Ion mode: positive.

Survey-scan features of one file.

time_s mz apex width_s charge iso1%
443 587.195 8.2e4 10 - -
443 429.044 7.0e4 36 - -
443 463.086 6.9e4 47 - -
443 230.066 6.4e4 29 - -
443 152.047 6.2e4 66 - -
443 620.161 5.8e4 6 - -
443 199.108 5.8e4 10 - -
443 163.075 5.7e4 50 - -
443 463.028 5.6e4 33 - -
443 223.107 5.3e4 7 - -
443 470.130 5.2e4 28 - -
445 123.044 4.1e5 13 - -
445 156.074 4.1e5 12 - -
445 173.081 3.0e5 15 - -
445 147.044 2.7e5 13 - -
445 119.049 2.3e5 13 - -
445 144.096 2.2e5 13 - -
445 194.113 1.5e5 12 - -
445 229.154 1.4e5 13 - -
445 606.146 1.2e5 12 - -
445 142.096 1.1e5 17 - -
445 233.135 1.0e5 13 - -
445 176.055 8.8e4 25 - -
445 289.072 8.2e4 29 - -
445 444.104 8.2e4 29 - -
445 129.092 8.1e4 13 - -
445 630.188 7.3e4 12 - -
445 499.067 5.8e4 20 - -
445 164.143 5.7e4 51 - -
445 91.054 5.7e4 12 - -
445 118.065 5.2e4 9 - -
445 183.078 5.2e4 7 - -
445 324.092 5.0e4 12 - -
445 761.585 4.3e4 13 - -
445 456.162 4.2e4 7 - -
445 273.038 4.1e4 9 - -
446 384.152 4.4e5 24 - -
446 150.076 3.7e5 24 - -
446 453.173 1.3e5 10 - -
446 481.146 7.3e4 24 - -
446 308.116 6.8e4 32 - -
446 184.060 6.6e4 32 - -
446 72.044 6.0e4 44 - -
446 207.124 5.3e4 63 - -
446 192.178 5.0e4 12 - -
446 114.072 4.1e4 9 - -
448 366.096 1.6e5 14 - -
448 367.049 1.4e5 21 - -
448 786.162 1.3e5 15 1 33
448 232.129 7.2e4 44 - -
448 389.031 6.3e4 20 - -
448 450.170 6.2e4 9 - -
448 412.144 5.5e4 12 - -
448 190.102 5.2e4 6 - -
448 141.018 4.3e4 11 - -
448 183.029 4.2e4 14 - -
449 171.077 3.7e5 15 - -
449 115.039 3.3e5 20 - -
449 153.066 1.2e5 20 - -
449 451.136 1.2e5 17 - -
449 286.061 1.1e5 18 - -
449 390.121 9.3e4 21 - -
449 301.031 9.3e4 20 - -
449 343.233 3.9e4 14 - -
451 165.087 3.8e5 6 - -
451 308.133 3.2e5 24 1 16
451 113.071 2.2e5 6 - -
451 161.092 1.2e5 8 - -
451 176.113 1.1e5 8 - -
451 322.132 9.8e4 21 - -
451 132.077 6.8e4 11 - -
451 263.087 6.6e4 17 - -
451 304.150 5.8e4 14 - -
451 398.142 5.3e4 14 - -
451 385.156 5.3e4 21 - -
451 188.092 4.1e4 12 - -
452 224.128 1.3e5 133 - -
452 148.097 1.3e5 17 - -
452 227.055 1.2e5 20 - -
452 197.045 1.0e5 24 - -
452 263.061 7.6e4 23 - -
452 138.091 5.9e4 67 - -
452 380.154 5.9e4 21 - -
452 199.071 5.6e4 14 - -
452 496.146 5.3e4 17 - -
452 95.060 5.2e4 52 - -
452 142.050 4.5e4 29 - -
452 478.098 4.4e4 8 - -
452 235.080 4.3e4 9 - -
452 270.108 4.1e4 12 - -
454 389.118 4.3e5 21 - -
454 122.096 3.5e5 225 - -
454 138.076 1.9e5 41 - -
454 137.071 1.2e5 29 - -
454 319.063 1.1e5 35 - -
454 261.060 8.0e4 27 - -
454 326.084 5.4e4 17 - -
454 786.598 5.2e4 21 - -
454 214.071 4.0e4 21 - -
454 85.028 3.8e4 32 - -
454 316.063 3.8e4 20 - -
455 377.087 8.6e4 45 - -
455 220.095 7.4e4 17 - -
455 492.096 6.9e4 18 - -
455 280.136 6.7e4 36 - -
455 500.082 6.0e4 12 - -
455 344.058 4.8e4 20 - -
455 329.122 4.7e4 15 - -
455 485.070 3.7e4 17 - -
457 323.108 2.3e5 23 - -
457 232.031 9.0e4 18 - -
457 116.038 5.7e4 15 - -
457 269.076 5.4e4 17 - -
457 230.039 4.6e4 14 - -
457 130.086 4.2e4 27 - -
457 142.086 3.7e4 21 - -
458 252.107 4.1e5 63 - -
458 351.103 1.5e5 17 - -
458 386.168 7.5e4 29 - -
458 247.004 5.8e4 20 - -
458 514.078 5.2e4 18 - -
458 328.123 5.2e4 9 - -
458 123.100 5.0e4 51 - -
458 160.133 4.7e4 30 - -
458 175.071 4.1e4 24 - -
458 90.018 4.1e4 12 - -
458 125.090 3.9e4 30 - -
460 177.062 1.7e5 12 - -
460 322.076 1.1e5 26 - -
460 208.093 7.3e4 15 - -
460 247.999 6.7e4 24 - -
460 101.023 5.4e4 18 - -
460 279.092 4.7e4 35 - -
460 230.015 4.4e4 15 - -
460 267.982 3.9e4 11 - -
460 333.092 3.9e4 17 - -
460 226.069 3.8e4 21 - -
461 205.191 1.8e5 90 - -
461 252.009 1.7e5 21 - -
461 311.108 1.7e5 27 - -
461 325.123 1.4e5 24 - -
461 204.098 1.4e5 14 - -
461 486.063 6.9e4 35 - -
461 309.092 5.6e4 21 - -
461 329.045 5.3e4 20 - -
461 160.060 5.2e4 32 - -
461 201.039 4.9e4 17 - -
461 537.166 4.4e4 37 - -
461 147.088 4.1e4 11 - -
463 162.040 3.1e5 21 - -
463 74.096 1.9e5 66 - -
463 119.034 1.0e5 23 - -
463 178.159 6.8e4 95 - -
463 302.135 4.4e4 12 - -
463 147.022 4.3e4 8 - -
463 186.124 4.0e4 27 - -
464 392.058 5.3e4 42 - -
464 247.057 5.1e4 11 - -
464 388.067 4.0e4 30 - -
466 331.137 2.0e5 21 - -
466 464.081 1.7e5 35 - -
467 277.089 2.0e5 17 - -
467 402.075 1.9e5 15 - -
467 459.126 1.2e5 41 - -
467 363.152 4.3e4 8 - -
467 319.113 4.1e4 12 - -
467 267.119 3.8e4 11 - -
467 345.103 3.7e4 11 - -
467 258.060 3.7e4 8 - -
469 190.082 2.6e5 17 - -
469 290.134 1.7e5 14 - -
469 164.067 6.4e4 45 - -
469 147.092 6.1e4 38 - -
469 343.161 5.2e4 14 - -
470 211.011 3.6e5 15 - -
470 294.132 3.3e5 15 - -
470 354.128 2.4e5 17 1 18
470 127.050 1.5e5 23 - -
470 257.026 1.0e5 17 - -
470 310.124 4.8e4 18 - -
472 201.087 3.9e5 14 - -
472 364.156 3.8e5 17 - -
472 230.113 3.1e5 17 - -
472 236.064 2.9e5 17 - -
472 296.148 2.3e5 14 - -
472 385.128 2.0e5 15 - -
472 400.096 1.0e5 21 - -
472 222.043 9.9e4 15 - -
472 291.129 8.2e4 14 - -
472 123.040 7.2e4 38 - -
472 183.076 6.2e4 12 - -
472 156.077 4.5e4 29 - -
472 582.147 4.3e4 9 - -
472 155.039 4.2e4 9 - -
472 177.160 3.8e4 21 - -
472 243.097 3.7e4 11 - -
473 276.118 3.2e5 15 1 12
473 265.114 1.3e5 17 - -
473 379.097 1.1e5 20 - -
473 387.122 9.5e4 14 - -
473 322.124 8.0e4 17 - -
473 296.085 4.6e4 24 - -
473 457.118 4.4e4 9 - -
475 106.086 1.5e5 25 - -
475 175.035 5.6e4 15 - -
475 331.113 4.5e4 24 - -
476 338.101 1.7e5 12 - -
476 163.108 1.3e5 18 - -
476 236.014 9.5e4 26 - -
476 255.008 6.1e4 30 - -
476 158.092 5.9e4 16 - -
476 350.101 5.6e4 12 - -
476 193.083 5.6e4 10 - -
476 223.100 4.9e4 39 - -
476 174.095 4.7e4 13 - -
476 174.998 4.6e4 30 - -
478 344.115 1.9e5 13 - -
478 218.987 9.8e4 15 - -
478 275.074 5.5e4 39 - -
478 331.002 4.8e4 15 - -
478 87.055 3.8e4 24 - -
479 117.068 7.9e4 9 - -
479 166.046 7.6e4 13 - -
479 230.186 7.4e4 30 - -
479 301.052 5.6e4 21 - -
479 188.035 4.7e4 9 - -
481 116.066 1.2e5 18 - -
481 194.049 7.9e4 16 - -
481 75.026 6.9e4 9 - -
481 126.066 4.3e4 10 - -
481 193.134 4.1e4 10 - -
482 77.027 2.3e5 13 - -
482 245.126 1.4e5 15 - -
482 171.070 1.3e5 10 - -
482 74.023 1.2e5 16 - -
482 174.071 1.1e5 13 - -
482 229.043 1.1e5 16 - -
482 116.067 9.5e4 15 - -
482 78.036 9.0e4 13 - -
482 575.967 8.5e4 9 - -
482 156.039 8.1e4 12 - -
482 167.053 8.0e4 15 - -
482 377.118 7.9e4 42 - -
482 107.065 7.7e4 10 - -
482 153.040 6.2e4 12 - -
482 208.154 4.6e4 51 - -
482 161.056 4.3e4 22 - -
482 440.119 4.1e4 37 - -
482 193.002 3.7e4 44 - -
484 173.066 1.6e5 13 - -
484 592.994 1.4e5 10 - -
484 279.046 1.3e5 15 - -
484 312.996 9.8e4 13 - -
484 261.108 6.8e4 63 - -
484 244.129 5.0e4 15 - -
484 383.153 4.9e4 10 - -
484 316.063 4.6e4 9 - -
484 246.022 4.5e4 13 - -
484 229.199 4.2e4 15 - -
484 150.027 4.0e4 45 - -
485 327.158 5.6e4 16 - -
485 314.991 3.8e4 10 - -
487 442.978 3.7e5 15 1 19
487 810.132 2.8e5 15 1 38
487 172.061 1.1e5 10 - -
487 409.125 7.3e4 25 - -
487 367.094 6.6e4 16 - -
487 401.950 5.5e4 7 - -
488 137.035 3.0e5 12 - -
488 247.128 2.6e5 15 - -
488 158.154 1.8e5 95 - -
488 225.048 6.1e4 9 - -
488 209.003 5.3e4 9 - -
488 156.991 4.7e4 35 - -
488 146.081 4.3e4 34 - -
488 474.164 3.9e4 10 - -
488 137.079 3.9e4 12 - -
490 167.045 4.1e5 15 - -
490 168.077 8.5e4 21 - -
490 331.044 8.0e4 9 - -
490 177.088 7.3e4 13 - -
490 384.150 6.5e4 18 - -
490 342.102 5.0e4 16 - -
490 272.134 4.8e4 30 - -
490 352.087 4.3e4 15 - -
491 336.092 1.9e5 18 - -
491 178.123 1.8e5 89 - -
491 326.088 1.8e5 12 - -
491 414.104 1.4e5 21 - -
491 347.088 9.1e4 7 - -
491 361.123 8.9e4 21 - -
491 378.083 6.2e4 9 - -
491 373.123 4.0e4 19 - -
493 276.071 2.1e5 31 - -
493 216.050 1.7e5 13 - -
493 472.168 1.3e5 7 - -
493 138.079 1.3e5 12 - -
493 130.159 1.3e5 92 - -
493 236.150 1.1e5 10 - -
493 171.029 1.1e5 21 - -
493 462.141 1.0e5 9 - -
493 362.071 8.9e4 33 - -
493 292.066 7.6e4 22 - -
493 361.208 6.4e4 13 - -
493 279.118 5.3e4 12 - -
493 359.108 4.0e4 16 - -
494 294.081 2.3e5 19 - -
494 136.062 1.0e5 12 - -
494 399.129 9.9e4 16 - -
494 423.182 8.1e4 22 - -
494 369.094 7.7e4 15 - -
494 212.109 6.5e4 12 - -
494 197.045 5.4e4 10 - -
494 227.076 4.5e4 9 - -
494 140.071 4.4e4 9 - -
495 400.125 4.0e5 19 - -
495 178.071 2.2e5 10 - -
495 321.092 1.8e5 25 - -
495 366.139 1.5e5 34 - -
495 319.124 1.3e5 19 - -
495 259.092 1.2e5 25 - -
495 344.090 1.2e5 12 - -
495 410.041 9.5e4 10 - -
495 228.123 9.1e4 31 - -
495 317.097 8.1e4 19 - -
495 390.083 7.7e4 9 - -
495 356.118 7.3e4 13 - -
495 788.613 7.1e4 28 - -
495 368.098 5.6e4 33 - -
495 438.158 5.5e4 7 - -
495 227.055 5.3e4 9 - -
495 142.050 5.0e4 40 - -
495 171.040 4.2e4 16 - -
495 244.118 3.8e4 9 - -
497 162.040 4.5e5 24 - -
497 319.008 4.3e5 10 - -
497 391.080 3.4e5 10 - -
497 178.035 3.1e5 25 - -
497 337.019 2.8e5 13 - -
497 232.081 2.8e5 34 - -
497 98.984 2.5e5 10 - -
497 227.102 2.4e5 22 - -
497 305.110 2.3e5 12 - -
497 214.071 2.1e5 16 - -
497 248.076 2.0e5 31 - -
497 295.050 2.0e5 13 - -
497 366.115 1.9e5 15 - -
497 245.113 1.8e5 24 - -
497 441.118 1.8e5 15 - -
497 261.060 1.6e5 25 - -
497 263.057 1.5e5 13 - -
497 411.104 1.5e5 13 - -
497 235.062 1.4e5 16 - -
497 186.076 1.4e5 16 - -
497 438.100 1.3e5 13 - -
497 458.076 1.3e5 7 - -
497 280.070 1.2e5 12 - -
497 119.034 1.1e5 15 - -
497 328.087 1.1e5 10 - -
497 209.049 1.1e5 27 - -
497 410.129 1.0e5 38 - -
497 488.070 1.0e5 10 - -
497 463.031 1.0e5 10 - -
497 382.114 1.0e5 12 - -
497 129.035 8.8e4 10 - -
497 231.061 8.7e4 25 - -
497 336.076 7.8e4 16 - -
497 105.074 7.4e4 28 - -
497 352.055 7.1e4 12 - -
497 339.120 6.7e4 9 - -
497 340.104 6.4e4 9 - -
497 428.120 6.2e4 30 - -
497 140.011 5.9e4 6 - -
497 400.243 5.8e4 41 - -
497 407.039 5.1e4 6 - -
497 207.017 4.8e4 63 - -
497 189.056 4.6e4 10 - -
498 390.095 4.5e5 15 1 20
498 332.063 4.3e5 15 1 14
498 442.116 3.1e5 13 1 22
498 239.066 2.7e5 12 - -
498 194.085 2.3e5 34 - -
498 256.263 2.1e5 25 - -
498 279.071 2.0e5 15 - -
498 216.086 1.2e5 37 - -
498 160.061 8.7e4 28 - -
498 472.240 8.3e4 13 - -
498 481.042 7.2e4 10 - -
498 215.103 6.8e4 34 - -
498 311.028 6.7e4 12 - -
498 455.046 6.3e4 9 - -
498 154.071 6.1e4 9 - -
498 393.099 5.7e4 7 - -
500 102.128 2.8e5 46 - -
500 413.062 2.5e5 15 - -
500 202.071 1.3e5 25 - -
500 244.081 1.1e5 22 - -
500 260.076 8.5e4 28 - -
500 297.039 7.6e4 12 - -
500 285.013 7.1e4 13 - -
